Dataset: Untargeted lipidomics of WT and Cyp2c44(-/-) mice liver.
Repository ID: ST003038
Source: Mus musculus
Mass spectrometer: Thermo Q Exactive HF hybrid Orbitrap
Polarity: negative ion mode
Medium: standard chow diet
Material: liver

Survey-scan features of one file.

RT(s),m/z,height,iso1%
12,279.2192,1.5e5,-
12,343.2493,1.4e5,-
12,338.2341,1.3e5,-
12,274.1894,1.1e5,-
13,330.2413,4.0e5,-
13,255.2205,2.1e5,-
13,281.2304,1.7e5,-
13,270.2520,1.1e5,-
14,287.2227,6.2e5,-
14,315.2548,6.0e5,20
14,481.3538,4.0e5,35
14,329.2339,3.6e5,-
14,269.1033,3.6e5,-
14,331.2496,3.4e5,-
14,463.3435,2.0e5,-
14,321.1713,1.9e5,-
14,265.1810,1.4e5,-
14,339.1818,1.4e5,-
14,237.1861,1.4e5,-
14,261.0980,1.3e5,-
14,431.3168,1.2e5,-
14,344.2183,1.1e5,-
16,313.2394,1.1e6,-
16,327.2184,7.4e5,19
16,301.2027,6.7e5,-
16,227.0928,5.0e5,-
16,215.0926,4.7e5,-
16,298.2474,4.5e5,-
16,359.2082,3.0e5,-
16,341.1974,2.5e5,-
16,251.2019,2.1e5,-
16,301.1664,1.9e5,-
16,261.1344,1.7e5,-
16,307.1921,1.7e5,-
16,323.1871,1.6e5,-
16,226.0545,1.5e5,-
16,272.2314,1.4e5,-
16,277.1304,1.3e5,-
16,333.2077,1.3e5,-
16,212.1059,1.3e5,-
16,310.2840,1.2e5,-
16,369.1923,1.1e5,-
16,383.2082,1.1e5,-
16,341.1244,1.1e5,-
17,225.0771,3.1e5,-
17,331.1768,2.1e5,-
17,220.1476,1.4e5,-
17,355.1769,1.4e5,-
17,219.0664,1.4e5,-
17,315.1094,1.3e5,-
17,255.2579,1.1e5,-
18,327.1456,2.4e5,-
18,225.1862,2.1e5,-
18,281.1764,1.8e5,-
18,281.1035,1.6e5,-
18,287.1867,1.5e5,-
18,305.1249,1.5e5,-
18,360.2397,1.4e5,-
18,325.1300,1.4e5,-
18,343.1766,1.3e5,-
18,240.1324,1.2e5,-
18,217.0871,1.1e5,-
18,341.2336,1.1e5,-
19,325.2027,3.7e5,21
19,345.2287,3.4e5,-
19,479.3382,2.0e5,-
19,275.1292,2.0e5,-
19,495.3332,1.7e5,34
19,371.1717,1.3e5,-
19,326.2255,1.2e5,-
19,256.2498,1.2e5,-
19,311.9752,1.2e5,-
19,259.0822,1.1e5,-
20,315.1457,3.0e5,-
20,249.1135,2.9e5,-
20,269.1761,1.9e5,-
20,238.1220,1.5e5,-
20,315.2187,1.1e5,-
22,257.2394,4.1e5,-
22,324.2310,1.5e5,-
22,289.0934,1.2e5,-
23,293.2127,5.5e5,17
23,241.1448,3.4e5,-
23,273.0982,2.6e5,-
23,217.1082,2.2e5,-
23,319.2288,1.6e5,-
23,325.1663,1.6e5,-
23,302.2098,1.5e5,-
23,385.1875,1.2e5,-
23,347.1353,1.2e5,-
23,206.0951,1.1e5,-
23,279.1449,1.1e5,-
23,281.1590,1.1e5,-
23,511.4733,1.0e5,-
25,213.1498,3.4e5,-
25,228.1322,2.7e5,-
25,313.1664,2.3e5,-
25,204.1157,2.2e5,-
25,284.2001,2.0e5,-
25,288.2312,2.0e5,-
25,307.1557,2.0e5,-
25,233.1033,1.4e5,-
25,214.0713,1.3e5,-
25,447.3120,1.3e5,-
25,362.2680,1.1e5,-
25,355.1404,1.0e5,-
26,245.1031,2.2e5,-
27,253.1086,5.5e5,-
27,231.0876,2.0e5,-
27,220.1112,1.8e5,-
27,245.1184,1.7e5,-
27,267.0876,1.7e5,-
27,341.1610,1.6e5,-
27,223.0614,1.6e5,-
27,215.0564,1.5e5,-
27,417.3379,1.5e5,-
27,319.1556,1.4e5,-
27,252.2104,1.4e5,-
27,359.1355,1.3e5,-
27,285.1710,1.3e5,-
27,367.1765,1.3e5,-
27,253.0721,1.3e5,-
27,275.1505,1.2e5,-
27,250.1585,1.1e5,-
27,311.1872,1.1e5,-
27,339.2545,1.0e5,-
28,311.2236,7.0e5,-
28,239.0927,5.9e5,-
28,299.1506,3.8e5,-
28,241.1811,3.8e5,18
28,277.1451,3.7e5,-
28,313.1300,3.5e5,-
28,208.1107,3.1e5,-
28,279.1245,3.1e5,-
28,251.0929,2.8e5,-
28,295.1193,2.7e5,-
28,299.1143,2.6e5,-
28,251.1657,2.5e5,-
28,299.1870,2.5e5,-
28,329.1248,2.4e5,-
28,415.3220,1.8e5,34
28,375.2030,1.6e5,-
28,261.1132,1.6e5,-
28,258.1839,1.6e5,-
28,277.1088,1.4e5,-
28,369.1559,1.4e5,-
28,353.1613,1.3e5,-
28,234.0746,1.3e5,-
28,272.1790,1.2e5,-
28,281.2632,1.1e5,-
28,257.2121,1.1e5,-
28,249.0981,1.0e5,-
29,207.1028,1.3e6,11
29,285.2073,1.2e6,-
29,233.1549,1.2e6,14
29,211.1342,1.1e6,13
29,203.0928,1.0e6,10
29,312.2315,1.0e6,-
29,239.1291,9.8e5,-
29,237.1135,9.7e5,9
29,223.0978,9.6e5,12
29,235.1705,9.5e5,15
29,211.0978,9.1e5,11
29,213.1134,9.1e5,12
29,241.2175,8.8e5,15
29,219.1028,8.3e5,10
29,241.1084,7.9e5,15
29,329.2702,7.7e5,-
29,217.1599,7.7e5,18
29,243.1239,6.9e5,-
29,271.2280,6.8e5,-
29,205.1235,6.8e5,13
29,269.2487,6.7e5,-
29,235.1342,6.3e5,12
29,273.1863,5.8e5,-
29,207.1392,5.7e5,15
29,209.0822,5.6e5,-
29,314.2476,5.5e5,-
29,343.2130,5.4e5,-
29,249.1499,5.3e5,-
29,215.1442,5.3e5,17
29,265.1446,5.3e5,-
29,251.1292,5.2e5,-
29,309.2078,5.1e5,-
29,219.1756,4.8e5,18
29,281.1399,4.8e5,-
29,271.1189,4.3e5,-
29,267.1240,4.2e5,-
29,229.1083,3.9e5,-
29,203.1079,3.9e5,-
29,225.1498,3.7e5,-
29,203.1442,3.7e5,17
29,310.2161,3.5e5,-
29,273.1347,3.5e5,-
29,285.1345,3.3e5,-
29,301.1300,3.3e5,-
29,233.1185,3.3e5,-
29,211.0616,3.2e5,-
29,217.0719,3.2e5,-
29,267.1603,3.1e5,-
